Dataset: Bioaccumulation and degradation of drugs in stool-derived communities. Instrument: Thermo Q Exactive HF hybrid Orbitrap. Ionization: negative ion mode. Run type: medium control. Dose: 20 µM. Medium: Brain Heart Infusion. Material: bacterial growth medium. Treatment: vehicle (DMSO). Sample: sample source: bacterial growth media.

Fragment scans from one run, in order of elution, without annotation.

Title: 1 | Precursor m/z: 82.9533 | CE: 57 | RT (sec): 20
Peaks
66.958 <13>
82.953 <100>
$$$$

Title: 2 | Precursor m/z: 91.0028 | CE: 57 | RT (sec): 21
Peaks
50.367 <100>
$$$$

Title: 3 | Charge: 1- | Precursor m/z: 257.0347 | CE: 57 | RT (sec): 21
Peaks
79.956 <100>
167.544 <2>
257.035 <18>
$$$$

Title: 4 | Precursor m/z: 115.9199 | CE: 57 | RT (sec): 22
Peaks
97.012 <7>
99.925 <84>
115.920 <100>
$$$$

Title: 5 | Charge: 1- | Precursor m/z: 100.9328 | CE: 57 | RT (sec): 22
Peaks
93.032 <37>
100.933 <100>
$$$$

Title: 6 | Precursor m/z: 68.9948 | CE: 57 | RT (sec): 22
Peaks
56.583 <6>
68.995 <100>
$$$$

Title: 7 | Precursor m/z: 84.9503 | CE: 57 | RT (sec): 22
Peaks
53.955 <2>
68.955 <13>
84.950 <100>
$$$$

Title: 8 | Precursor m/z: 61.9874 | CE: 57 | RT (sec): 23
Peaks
53.832 <2>
61.987 <100>
$$$$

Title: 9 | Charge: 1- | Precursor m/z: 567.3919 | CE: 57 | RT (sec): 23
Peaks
55.184 <46>
56.086 <64>
90.427 <58>
117.355 <60>
138.327 <63>
302.556 <100>
$$$$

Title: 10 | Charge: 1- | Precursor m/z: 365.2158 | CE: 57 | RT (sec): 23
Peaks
148.052 <78>
177.894 <8>
179.016 <10>
180.042 <100>
365.215 <17>
$$$$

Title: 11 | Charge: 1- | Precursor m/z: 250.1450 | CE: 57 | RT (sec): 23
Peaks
63.168 <9>
82.851 <9>
91.782 <9>
116.642 <10>
250.145 <100>
$$$$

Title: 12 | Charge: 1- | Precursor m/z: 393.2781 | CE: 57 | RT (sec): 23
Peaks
119.964 <73>
154.905 <100>
197.074 <94>
262.329 <84>
$$$$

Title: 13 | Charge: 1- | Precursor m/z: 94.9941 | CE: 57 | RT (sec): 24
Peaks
51.914 <17>
62.089 <21>
94.994 <100>
$$$$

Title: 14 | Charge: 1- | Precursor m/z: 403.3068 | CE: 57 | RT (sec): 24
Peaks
139.996 <89>
162.033 <83>
273.911 <90>
276.698 <100>
$$$$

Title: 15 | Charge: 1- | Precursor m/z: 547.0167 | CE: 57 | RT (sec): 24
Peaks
66.075 <74>
83.972 <73>
94.091 <77>
113.079 <80>
339.387 <100>
$$$$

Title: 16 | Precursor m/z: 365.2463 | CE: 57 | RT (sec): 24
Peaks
65.520 <29>
127.909 <31>
148.052 <100>
148.376 <30>
149.447 <28>
180.042 <96>
206.749 <36>
302.561 <60>
$$$$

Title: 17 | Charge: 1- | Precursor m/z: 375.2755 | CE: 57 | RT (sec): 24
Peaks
56.616 <77>
57.045 <81>
59.414 <86>
69.740 <82>
71.589 <88>
77.019 <80>
101.412 <86>
102.572 <76>
113.464 <100>
$$$$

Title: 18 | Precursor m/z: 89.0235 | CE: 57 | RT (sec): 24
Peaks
89.023 <100>
$$$$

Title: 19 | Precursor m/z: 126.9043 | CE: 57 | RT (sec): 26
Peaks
63.961 <3>
79.956 <39>
80.964 <21>
126.904 <100>
$$$$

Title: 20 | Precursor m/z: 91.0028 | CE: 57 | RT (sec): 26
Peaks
67.233 <100>
69.329 <94>
$$$$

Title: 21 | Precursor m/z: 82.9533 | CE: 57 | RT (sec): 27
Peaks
66.958 <11>
82.953 <100>
$$$$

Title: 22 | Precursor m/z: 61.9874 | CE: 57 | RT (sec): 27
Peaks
61.987 <100>
$$$$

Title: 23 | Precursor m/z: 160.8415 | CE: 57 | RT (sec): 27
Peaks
67.015 <2>
79.956 <4>
81.952 <3>
84.972 <2>
108.960 <2>
116.928 <4>
160.842 <100>
$$$$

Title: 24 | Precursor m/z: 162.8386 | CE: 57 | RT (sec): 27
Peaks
68.958 <2>
92.995 <2>
118.992 <4>
162.839 <100>
$$$$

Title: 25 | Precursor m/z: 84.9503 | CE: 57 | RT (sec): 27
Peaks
52.960 <1>
68.955 <14>
84.950 <100>
$$$$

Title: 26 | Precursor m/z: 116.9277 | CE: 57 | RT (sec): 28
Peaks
54.360 <2>
59.406 <3>
63.528 <2>
73.028 <7>
99.925 <68>
116.928 <100>
$$$$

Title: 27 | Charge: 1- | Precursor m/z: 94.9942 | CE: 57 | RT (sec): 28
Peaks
67.029 <16>
76.969 <17>
84.975 <14>
94.994 <100>
$$$$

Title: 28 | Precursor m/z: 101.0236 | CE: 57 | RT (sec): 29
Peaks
85.052 <25>
101.024 <100>
$$$$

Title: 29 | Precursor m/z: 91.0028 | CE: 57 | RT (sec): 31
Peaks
77.860 <99>
83.040 <100>
$$$$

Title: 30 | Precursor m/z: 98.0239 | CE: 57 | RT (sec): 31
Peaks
79.054 <18>
82.083 <19>
95.032 <17>
98.024 <100>
$$$$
